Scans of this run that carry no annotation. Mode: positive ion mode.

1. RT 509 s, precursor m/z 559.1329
#mz	rel_int %
223.0643	5.3
224.0651	4.3
225.0589	7.8
226.0562	2.0
227.0387	4.4
281.0507	1.8
285.0104	3.6
287.0102	3.5
299.0626	5.4
300.0605	4.3
301.0617	7.0
302.0590	2.5
355.0717	3.0
356.0721	2.9
357.0688	10.4
358.0713	3.5
373.1004	2.3
559.1307	100.0

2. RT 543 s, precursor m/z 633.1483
#mz	rel_int %
167.0550	2.9
223.0614	9.0
224.0676	5.8
225.0646	4.9
226.0428	5.4
287.0105	3.6
299.0603	8.3
301.0615	5.5
355.0708	9.4
356.0689	5.3
357.0675	14.1
358.0747	2.9
372.1071	3.8
373.0990	2.6
633.1496	100.0

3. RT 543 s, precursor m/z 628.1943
#mz	rel_int %
223.0628	50.8
224.0628	9.2
225.0453	24.7
266.9987	11.7
281.0514	16.9
285.0096	45.0
286.0090	11.3
297.0863	8.7
299.0630	52.2
300.0613	9.7
355.0704	100.0
356.0699	35.3
357.0683	22.7
359.0291	22.6
371.1019	26.3
372.1003	9.5
373.0921	9.2
429.0887	9.7

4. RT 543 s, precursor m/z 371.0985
#mz	rel_int %
73.0469	15.4
91.0607	5.4
149.0455	12.1
167.0556	7.9
225.0426	6.9
266.9990	33.5
268.9800	16.5
281.0506	13.0
283.0301	14.1
285.0117	100.0
286.0090	22.7
287.0117	12.8
299.0624	52.6
300.0637	14.7
303.0200	6.4
339.0467	5.3
355.0705	12.0
368.4266	14.4

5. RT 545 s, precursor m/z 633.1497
#mz	rel_int %
223.0643	9.4
224.0639	3.2
225.0634	6.1
226.0485	2.5
285.0082	6.3
287.0070	4.6
299.0623	4.2
301.0639	6.0
355.0724	10.5
356.0739	6.4
357.0681	15.7
358.0663	3.8
360.0287	2.9
361.0261	4.2
372.1013	3.0
373.1008	3.5
375.0844	2.5
633.1507	100.0

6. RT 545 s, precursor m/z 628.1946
#mz	rel_int %
207.0331	9.6
223.0644	42.8
224.0646	9.6
225.0479	22.6
266.9979	9.9
281.0539	18.5
285.0101	43.3
286.0110	9.8
299.0619	58.3
300.0638	17.3
355.0704	100.0
356.0735	30.5
357.0666	22.9
359.0279	26.3
361.0243	10.8
371.1030	18.8
373.0828	10.3
625.0409	14.0

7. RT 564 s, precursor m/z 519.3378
#mz	rel_int %
235.0519	14.0
291.1145	45.1
292.1253	6.3
347.1777	100.0
348.1832	27.5
403.2391	23.6
459.2939	4.9
481.2824	14.5

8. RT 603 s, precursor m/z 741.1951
#mz	rel_int %
149.0448	31.0
167.0562	33.1
221.0834	11.2
225.0436	17.0
239.0961	27.3
281.0526	18.7
285.0097	7.6
299.0627	100.0
300.0633	22.7
301.0591	10.1
341.0193	8.7
344.9753	12.2
355.0692	17.0
356.0736	8.7
359.0286	51.3
360.0297	15.1
415.0391	23.3
429.0844	9.2

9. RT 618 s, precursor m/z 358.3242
#mz	rel_int %
83.0867	2.5
133.9749	2.7
135.1123	2.4
161.0975	2.5
163.1098	3.9
203.1459	7.1
204.1500	2.7
205.1609	6.7
217.1589	6.3
219.1747	100.0
220.1764	9.9
231.1741	2.9
233.1909	3.0
245.1885	3.0
273.2228	11.0
274.2181	2.7
301.2570	3.9
343.3007	17.9

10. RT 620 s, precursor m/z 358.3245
#mz	rel_int %
161.0954	6.9
203.1444	16.2
205.1576	6.6
217.1635	9.0
219.1740	100.0
220.1778	19.6
273.2201	14.8
315.2645	4.5
343.3022	12.8
344.3056	4.3

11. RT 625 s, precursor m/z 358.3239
#mz	rel_int %
83.0851	1.3
161.0943	6.1
163.1119	3.1
203.1427	15.5
204.1425	1.8
205.1597	6.7
217.1602	4.0
219.1747	100.0
220.1792	17.1
245.1875	1.5
259.2044	1.4
273.2222	11.6
274.2231	1.3
301.2513	1.8
315.2680	1.5
343.3003	14.2
344.2997	3.3
358.3217	1.9

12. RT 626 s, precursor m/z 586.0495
#mz	rel_int %
413.9711	6.0
455.9912	10.5
475.9989	8.6
477.0042	5.3
558.0178	100.0
559.0214	10.0
586.0490	32.7

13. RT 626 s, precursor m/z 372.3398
#mz	rel_int %
175.1120	4.9
177.1273	8.5
217.1611	14.8
218.1582	4.9
233.1894	100.0
234.1945	22.2

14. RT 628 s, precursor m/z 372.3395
#mz	rel_int %
173.1348	3.2
175.1102	6.6
177.1277	4.4
217.1599	30.5
218.1617	3.7
233.1903	100.0
234.1930	15.8
287.2356	2.2

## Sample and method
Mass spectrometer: impact
Run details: run type: blank; method: C18 RP-UHPLC, Bruker Maxis Impact, positive mode LC-MS/MS
Keywords: GNPS, Metabolomics, mus musculus
